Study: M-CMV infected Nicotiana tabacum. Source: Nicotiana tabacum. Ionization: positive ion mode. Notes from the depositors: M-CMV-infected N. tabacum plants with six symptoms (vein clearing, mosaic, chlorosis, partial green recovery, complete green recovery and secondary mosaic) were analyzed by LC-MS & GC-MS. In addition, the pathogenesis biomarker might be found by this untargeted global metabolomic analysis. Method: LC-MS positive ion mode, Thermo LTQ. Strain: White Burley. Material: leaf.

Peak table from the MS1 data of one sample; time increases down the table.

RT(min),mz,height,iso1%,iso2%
2.25,161.1,4.3e5,15,-
2.25,579.1,1.2e5,40,9
2.26,210.1,1.1e7,14,2
2.26,419.1,1.8e6,28,6
2.26,418.4,5.1e5,-,-
2.26,232.2,8.8e4,-,-
2.26,209.3,1.4e6,-,-
2.29,205.1,6.1e5,17,3
2.31,316.3,4.3e5,19,5
2.31,256.2,4.0e5,12,-
2.32,164.1,1.1e5,-,-
2.34,545.1,1.5e5,25,-
2.34,295.2,1.3e5,-,-
2.34,442.0,8.3e4,41,-
2.34,193.9,1.9e5,-,-
2.35,96.1,9.7e5,-,-
2.35,387.0,3.0e5,13,5
2.36,300.2,1.4e5,-,-
2.36,102.0,1.1e5,-,-
2.36,130.1,1.5e6,10,-
2.37,318.2,1.8e5,18,6
2.37,176.1,1.0e5,19,-
2.38,95.6,2.7e5,-,-
2.39,231.1,4.7e5,17,4
2.39,194.0,8.2e4,-,-
2.41,190.1,2.2e5,13,-
2.42,174.1,2.4e5,15,-
2.47,295.1,8.0e4,-,-
2.49,308.3,1.8e5,27,-
2.49,310.3,7.9e4,23,-
2.51,96.0,9.2e5,-,-
2.52,114.0,7.5e5,8,-
2.52,227.1,9.4e4,-,-
2.54,300.2,3.1e5,22,-
2.60,279.1,3.1e5,-,-
2.61,96.1,1.2e6,-,-
2.61,197.0,1.1e6,-,-
2.61,198.0,3.0e5,-,-
2.61,195.9,1.3e5,-,-
2.61,199.0,8.7e4,-,-
2.61,214.0,8.5e4,-,-
2.63,404.1,3.7e5,17,-
2.63,409.3,8.1e4,27,-
2.63,192.1,1.5e5,15,-
2.63,284.1,1.0e5,31,-
2.64,170.1,9.8e5,14,-
2.64,191.1,4.9e5,-,-
2.64,359.0,3.7e5,-,-
2.64,360.0,2.6e5,25,-
2.65,169.1,4.4e6,-,-
2.65,186.0,3.5e6,21,3
2.65,168.3,6.7e5,-,-
2.65,254.1,1.4e5,14,-
2.65,358.2,1.2e5,-,-
2.65,324.1,1.1e5,29,-
2.65,336.4,8.5e4,-,-
2.65,329.2,7.7e4,-,-
2.65,190.2,7.6e4,-,-
2.65,352.9,2.7e5,23,7
2.65,374.9,2.3e5,36,7
2.67,185.1,1.1e7,-,-
2.67,368.9,2.9e6,22,5
2.67,201.9,2.6e6,13,-
2.67,391.0,9.1e5,18,4
2.67,207.1,8.4e5,13,-
2.67,386.1,2.9e5,17,-
2.67,623.0,1.6e5,41,17
2.67,606.2,1.1e5,49,24
2.67,368.2,7.3e5,-,-
2.67,184.1,6.6e5,-,-
2.67,201.2,5.5e5,-,-
2.67,390.2,3.0e5,-,-
2.67,385.4,2.9e5,-,-
2.67,291.2,9.9e4,-,-
2.70,195.9,1.3e5,-,-
2.70,174.1,9.8e4,21,25
2.71,163.1,5.5e5,-,-
2.72,347.4,9.1e4,-,-
2.72,357.4,8.3e4,36,-
2.73,344.2,3.1e5,16,11
2.73,347.2,1.2e5,-,-
2.75,204.1,1.3e5,-,-
2.77,508.1,7.7e4,20,-
2.77,331.2,7.6e4,16,-
2.78,477.8,1.2e5,-,-
2.78,200.1,3.4e7,10,-
2.78,202.1,1.0e7,10,-
2.78,398.9,1.1e6,26,-
2.78,400.9,7.8e5,-,-
2.78,222.1,2.1e5,12,-
2.78,403.0,1.2e5,29,-
2.78,231.8,1.0e5,-,-
2.78,851.8,9.9e4,-,-
2.79,224.2,2.0e5,-,-
2.81,96.1,1.2e6,-,-
2.81,164.1,7.7e4,-,-
2.82,430.4,1.0e5,32,9
2.82,406.2,9.5e4,21,-
2.83,169.1,2.9e5,17,-
2.83,370.0,2.5e5,16,5
